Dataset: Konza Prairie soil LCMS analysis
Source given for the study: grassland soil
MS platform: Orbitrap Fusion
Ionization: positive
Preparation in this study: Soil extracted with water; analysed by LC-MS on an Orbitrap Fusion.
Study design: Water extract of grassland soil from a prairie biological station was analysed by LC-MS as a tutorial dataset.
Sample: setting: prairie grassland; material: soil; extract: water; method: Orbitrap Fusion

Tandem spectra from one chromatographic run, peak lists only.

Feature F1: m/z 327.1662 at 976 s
69.9673[7504]
98.9912[5957]
110.9728[2905]
115.9935[3513]
121.0795[945]
124.9826[3770]
153.0215[4843]
165.0864[1101]
167.1234[1042]
184.1597[1893]
186.8478[10000]
187.9426[1093]
201.0608[1644]
204.8882[3353]
213.1373[8506]
214.1321[2508]
215.1162[1795]
218.9951[1786]
222.9715[968]
232.9729[3511]
237.9693[1633]
249.9543[2146]
250.9406[1323]
263.0431[5443]
268.0573[5312]
280.8905[3700]
293.1681[9093]
309.0574[1603]

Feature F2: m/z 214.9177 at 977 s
71.9077[896]
73.9425[416]
82.9562[915]
84.9694[1334]
86.0781[496]
86.9810[409]
103.0281[391]
106.1470[386]
107.0019[381]
109.1050[876]
111.0454[867]
114.0051[2125]
114.9529[1571]
116.0699[344]
121.0379[485]
123.0598[837]
136.9534[822]
141.1738[504]
151.0494[974]
155.0546[1163]
162.0775[428]
168.9185[2463]
170.9537[531]
173.0600[532]
183.0382[931]
186.8887[10000]
200.8214[1130]
204.7973[1417]

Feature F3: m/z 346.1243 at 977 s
69.9523[10000]
86.0392[381]
87.9171[1964]
111.0593[689]
116.1100[1008]
119.9300[385]
125.0866[1646]
139.1402[743]
167.0423[2749]
167.9869[957]
185.0105[7739]
186.9872[1227]
195.0072[861]
195.9586[1287]
199.2370[652]
209.0003[590]
212.8818[1348]
223.1217[774]
230.9883[9517]
241.0382[3474]
245.0906[505]
269.0253[1846]
271.1086[500]
285.9976[452]
287.1885[346]
311.0162[3276]
311.7738[362]
328.0952[346]

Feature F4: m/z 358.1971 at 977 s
68.9153[409]
69.9208[6885]
70.9537[400]
83.9780[898]
84.9551[334]
86.0473[3667]
130.0807[322]
132.0707[1919]
133.1126[594]
158.9223[321]
161.0004[399]
180.9926[10000]
182.2128[255]
183.1431[952]
199.1573[306]
206.9354[259]
208.2038[343]
209.0292[6353]
211.1471[566]
222.1664[247]
223.0812[263]
226.1097[294]
229.1958[2402]
231.1193[349]
241.1173[301]
245.1535[461]
254.9872[389]
340.1896[636]

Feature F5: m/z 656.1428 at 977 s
171.1002[1213]
173.0977[820]
211.9681[701]
216.0568[1100]
244.9592[10000]
245.9376[4185]
262.9185[5771]
277.0877[479]
303.8488[699]
304.9747[6934]
305.9468[6450]
317.0472[4077]
317.9589[1111]
329.3331[778]
356.0877[452]
357.3992[651]
359.0936[2484]
360.0117[1242]
373.0221[687]
395.1719[536]
405.9694[717]
407.0949[829]
408.0359[2261]
430.8149[736]
438.3256[387]
439.0596[1142]
472.0546[644]
578.9400[910]

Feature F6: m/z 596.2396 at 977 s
57.0033[327]
68.9495[359]
84.9070[2695]
90.9550[3584]
92.8797[3840]
102.9512[271]
109.0091[381]
127.0007[3916]
139.9382[293]
142.8603[347]
144.9772[8789]
162.9018[10000]
167.0153[651]
254.2754[221]
255.0822[517]
269.7611[626]
341.0558[351]
346.9674[260]
358.9067[345]
368.0575[229]
419.3805[524]
441.3617[299]

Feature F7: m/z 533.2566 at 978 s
128.0558[950]
172.9575[10000]
200.8055[738]
210.9401[478]
218.0815[801]
239.0671[2283]
244.0910[1321]
262.1150[489]
264.0883[532]
284.1015[1572]
302.0463[4692]
324.8708[714]
326.9976[1290]
329.8714[473]
333.3333[1549]
338.1948[729]
348.9637[452]
354.9691[889]
356.3489[466]
366.8408[689]
373.2286[3430]
381.1107[646]
396.4394[508]
399.1946[1012]
401.1246[807]
444.1265[1516]
483.0635[512]
515.1009[674]

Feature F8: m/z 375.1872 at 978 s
69.9953[4297]
84.0139[1068]
86.0769[3923]
88.0052[1136]
101.8876[1266]
129.0209[1783]
133.0646[9995]
140.9677[931]
157.0063[2690]
163.0583[1203]
173.1490[1097]
181.0213[935]
184.9684[4133]
197.0949[8604]
201.0282[865]
213.0101[2600]
214.2546[855]
215.0832[10000]
224.9823[1133]
225.7523[1001]
231.0471[1608]
239.7400[960]
244.0595[865]
252.7229[2328]
260.0236[1570]
270.9085[1411]
288.2000[1010]
375.1889[2310]

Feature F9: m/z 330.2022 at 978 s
69.9023[8262]
72.0742[1033]
91.0236[2900]
98.0646[337]
98.8645[291]
135.0000[674]
148.9307[2112]
152.9369[456]
166.9832[441]
168.9990[374]
171.0272[789]
181.0664[560]
185.1553[298]
195.9240[310]
197.1301[484]
197.9802[374]
199.0352[538]
215.1334[366]
217.1027[469]
223.0091[1184]
224.1660[288]
224.9886[2837]
226.1580[760]
227.0679[685]
229.1709[4951]
230.9779[10000]
296.1481[1271]
312.0197[258]

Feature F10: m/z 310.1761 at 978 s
69.9158[4756]
97.9179[964]
106.9662[357]
116.0266[1256]
125.9299[933]
149.1545[383]
150.0286[208]
186.0518[259]
195.0842[353]
205.1287[286]
213.1564[10000]
292.2317[305]

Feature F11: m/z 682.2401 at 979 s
80.9519[899]
82.9447[406]
85.0172[4602]
96.8814[2656]
102.8919[367]
114.9617[891]
124.9799[395]
126.9637[3767]
143.1493[424]
144.8648[10000]
160.8949[2357]
162.9010[1091]
173.0654[528]
186.9369[327]
198.8174[418]
211.0850[268]
241.0056[340]
250.9227[260]
257.2215[728]
259.1486[1129]
261.9177[211]
286.9612[2778]
305.1436[8516]
320.2968[371]
323.0243[343]
381.4041[427]
397.0347[229]
463.0791[218]

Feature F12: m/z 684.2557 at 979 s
68.9548[396]
84.9840[4431]
96.9227[2097]
108.9799[1057]
126.9524[6104]
128.1732[513]
140.9919[411]
144.8806[10000]
160.9978[411]
162.9917[3555]
217.0013[409]
221.0658[906]
226.9588[445]
240.9792[391]
255.0411[467]
280.9552[340]
294.9047[828]
299.8107[390]
305.0175[662]
306.2480[768]
307.1715[1625]
358.9828[349]
364.9132[673]
372.1037[406]
378.2699[1019]
393.6576[594]
434.5067[670]
495.9400[556]

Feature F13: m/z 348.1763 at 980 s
83.9305[1652]
86.0034[2720]
88.0837[339]
89.9525[820]
102.0611[1212]
106.0590[358]
120.0671[479]
129.0108[659]
130.0160[615]
136.0625[331]
138.0527[673]
141.0081[687]
148.0157[369]
156.1770[577]
167.0983[476]
173.1139[1205]
183.0387[1288]
185.0785[389]
195.0767[1799]
197.1347[361]
201.0771[10000]
203.0814[456]
213.0690[1028]
215.1789[953]
229.0865[536]
231.1003[1215]
235.2001[331]
241.1063[905]

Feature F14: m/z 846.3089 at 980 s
68.9427[885]
85.0111[5820]
96.9795[2073]
99.0158[437]
108.9276[401]
127.0070[8799]
144.8711[10000]
146.9900[223]
162.9991[1515]
180.8612[327]
198.9803[302]
222.9588[1410]
229.0006[522]
240.8864[503]
252.9791[319]
270.8840[734]
289.0599[369]
324.9912[315]

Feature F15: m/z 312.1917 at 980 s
69.9049[4971]
72.0086[710]
115.9986[2050]
126.0326[572]
148.9366[429]
165.9772[228]
169.0557[2069]
197.0807[480]
209.0108[338]
213.0823[10000]
214.0066[281]
215.0805[385]
219.9204[327]

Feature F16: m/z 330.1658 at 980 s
70.0037[7295]
71.0734[357]
71.9613[758]
86.0486[460]
91.0112[3452]
99.0231[269]
115.8930[551]
126.0254[424]
148.9535[2174]
152.9400[346]
169.0575[556]
171.0633[423]
181.0133[544]
191.9347[257]
194.9933[247]
197.0816[428]
199.0673[224]
200.1182[225]
207.1133[237]
215.7731[852]
216.7946[388]
223.0096[1107]
224.9487[3328]
226.1133[1384]
229.1367[4431]
230.9909[10000]
254.0239[535]
296.1553[1426]

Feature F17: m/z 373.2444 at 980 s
69.9534[2202]
83.0135[1050]
84.0431[1073]
98.0058[935]
101.9488[1155]
111.9320[7046]
129.9960[1255]
143.1262[1874]
147.9981[1245]
153.8891[679]
161.1116[2578]
171.1170[880]
172.0544[10000]
180.1904[2141]
181.0990[3198]
187.2054[776]
203.1012[654]
207.9991[2057]
209.0210[2837]
213.0650[5117]
226.0197[691]
244.0370[728]
245.0484[2084]
309.2081[579]
314.0486[1747]
331.2338[520]
355.1380[1946]
355.8141[771]

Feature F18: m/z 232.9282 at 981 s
71.9146[509]
74.0786[341]
84.9171[359]
94.9529[840]
96.8733[332]
102.9391[310]
105.0164[544]
111.1239[523]
127.0758[490]
141.0125[1577]
142.9906[2423]
143.9949[314]
145.0865[929]
156.9799[335]
158.9381[1504]
160.9416[1702]
168.9212[1722]
173.0526[1205]
173.8821[331]
176.8445[514]
178.9971[380]
186.9048[10000]
188.8496[471]
190.0726[841]
190.8532[655]
201.0353[730]
204.9380[3005]
215.1492[826]

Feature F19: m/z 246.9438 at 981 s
55.9363[1874]
69.9351[1492]
84.9020[1514]
102.9097[617]
104.0443[3193]
115.9923[5161]
124.9892[421]
130.8929[263]
138.8656[303]
140.8187[265]
143.0151[537]
150.9042[219]
158.9301[795]
160.9229[820]
168.8933[1616]
171.1368[302]
174.9701[299]
177.0586[281]
183.1976[242]
186.8203[10000]
188.0567[399]
190.9920[282]
199.1231[634]
200.9694[1080]
204.8738[2617]
215.0516[612]
229.2197[264]
232.9221[305]

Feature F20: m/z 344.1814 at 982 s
69.8950[10000]
71.9799[578]
86.0017[1125]
87.9457[600]
118.0589[302]
124.9002[1213]
155.0841[1169]
166.9095[1182]
169.0315[461]
170.9682[297]
181.0149[2460]
183.0998[1057]
184.9881[5776]
195.1882[571]
196.0535[1403]
209.0979[1212]
213.0859[1537]
215.0800[607]
221.2108[295]
229.1489[7158]
231.1668[504]
239.0815[458]
241.0566[366]
245.1635[889]
250.9868[313]
267.0757[1388]
309.1300[1993]
327.0292[1224]

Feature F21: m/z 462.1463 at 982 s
73.0108[774]
90.9327[1404]
126.8380[234]
149.0469[1495]
166.9520[710]
223.0145[503]
224.9867[609]
226.9222[212]
324.9187[441]
340.9656[3379]
342.9851[307]
358.8801[10000]
360.2234[329]
361.1213[274]
429.0423[226]

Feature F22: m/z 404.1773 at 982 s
83.0690[493]
83.8711[2426]
85.0026[502]
100.9751[9180]
129.0871[1793]
129.9382[3931]
144.9711[1423]
146.9293[2418]
194.9724[1383]
211.1940[483]
212.1001[1921]
213.1106[1932]
217.1928[873]
222.9473[2905]
240.0145[5483]
240.9823[9180]
241.8363[500]
257.0443[10000]
258.0836[2876]
296.1812[472]
298.2094[565]
299.0937[691]
306.9562[541]
322.3396[498]
323.6798[487]
324.9546[474]
327.2918[559]
328.1577[667]

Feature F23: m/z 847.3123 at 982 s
68.9048[584]
84.9223[5820]
85.9492[1183]
97.9014[369]
99.8864[342]
109.0955[750]
122.9630[289]
126.9262[10000]
128.0860[2930]
144.9134[7690]
145.8705[2583]
154.0661[206]
163.0666[1168]
217.0071[320]
222.9990[912]
224.0752[1198]
229.0845[974]
247.1164[895]
252.9980[595]
272.9235[336]
278.1386[235]
288.7608[522]
290.1987[233]
391.6725[359]
449.4389[470]
460.6891[352]

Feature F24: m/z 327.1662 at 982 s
69.8885[5168]
70.9581[1060]
87.0894[797]
94.9649[2785]
98.9637[3434]
105.0558[597]
111.0117[3663]
116.0029[2070]
120.9292[1322]
125.0964[1762]
127.0596[635]
139.0514[2848]
152.9698[2489]
158.9634[607]
164.9411[1115]
180.0391[1695]
184.0857[1948]
186.8405[852]
212.0016[617]
213.0823[5501]
214.1737[2536]
214.9326[679]
230.1124[795]
232.9249[3780]
250.1133[5214]
250.9750[1063]
268.0079[10000]
293.0785[7532]

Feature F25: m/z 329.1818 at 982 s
69.9336[4912]
71.9865[703]
81.0154[515]
86.9819[580]
98.8605[856]
124.9424[343]
139.1653[282]
150.0355[480]
167.0908[579]
167.9597[428]
169.1850[291]
173.0557[338]
177.8129[450]
184.0826[720]
195.0236[1426]
196.1439[263]
206.1302[378]
212.0950[356]
213.0670[362]
214.9929[6401]
225.0435[9834]
249.0588[660]
252.1183[1104]
253.0168[3254]
267.1778[428]
294.1349[814]
295.1643[10000]
311.1659[333]

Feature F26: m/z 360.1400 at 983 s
70.9847[1142]
88.0688[1240]
97.0654[1111]
105.0035[1454]
115.9709[2917]
125.1018[2030]
126.9417[1306]
129.0665[958]
162.9683[2942]
166.8320[949]
167.9375[2025]
172.0116[1403]
181.0262[2837]
182.1925[946]
183.1240[1075]
185.0198[9023]
195.9312[1722]
209.1099[2476]
212.9052[1758]
231.1118[1005]
237.0980[1711]
245.0199[10000]
255.1558[1366]
283.1166[1469]
296.2742[1780]
298.7732[1191]
342.0847[1235]
343.0631[1133]

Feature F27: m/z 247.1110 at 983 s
60.9648[1066]
84.9300[2817]
96.0112[267]
102.9284[555]
103.9656[4255]
109.1249[482]
115.9675[10000]
125.1255[365]
133.0667[501]
141.0827[1304]
142.9681[1344]
144.9758[266]
151.0876[263]
158.8763[1520]
160.1597[565]
160.9763[1870]
168.9244[1226]
171.1096[347]
175.0276[288]
176.9130[1044]
182.1652[634]
186.9721[5845]
190.9069[442]
199.0882[922]
200.9957[728]
204.9786[1808]
223.2376[285]
232.8883[264]

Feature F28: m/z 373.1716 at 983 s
70.0363[6128]
83.0280[880]
83.9491[989]
98.0050[891]
102.1221[1038]
111.9041[4111]
115.9971[1375]
130.0463[1342]
143.0269[1897]
147.9930[2712]
161.0565[4075]
171.0096[1039]
171.9884[10000]
173.0325[1414]
180.0136[4265]
181.0389[7334]
199.0888[1193]
208.0032[6006]
209.1303[3110]
213.0930[5400]
226.1559[1415]
227.0293[1173]
230.0474[867]
244.9782[2539]
284.8895[1339]
313.0490[1014]
314.2191[1044]
355.0454[4917]

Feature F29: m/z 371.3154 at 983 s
70.9680[723]
72.9232[740]
85.9911[1153]
95.0121[621]
100.9844[5830]
110.9494[6963]
127.0892[734]
129.0073[10000]
147.0042[6553]
156.9034[878]
171.0941[2625]
173.0743[2050]
187.1370[6777]
199.1340[806]
203.0332[550]
210.9479[683]
213.0600[1151]
232.9344[857]
240.0913[707]
246.9591[675]
263.1662[611]
267.0269[604]
270.1161[3384]
290.0057[600]
295.9134[786]
312.1345[692]
325.2243[922]
327.0029[628]

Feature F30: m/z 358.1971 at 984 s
69.8966[6558]
83.9147[399]
85.9524[4172]
86.8699[253]
102.0444[486]
109.0060[212]
132.0599[2834]
141.9070[416]
144.9540[224]
181.0061[10000]
182.0110[543]
183.0264[598]
183.8981[811]
187.0908[380]
195.0944[388]
199.1254[530]
208.9925[5894]
210.1088[423]
215.0774[380]
227.0863[286]
229.1451[3381]
245.0993[1516]
250.9251[343]
258.8879[243]
276.0963[222]
280.2732[233]
322.0052[308]
340.1907[651]
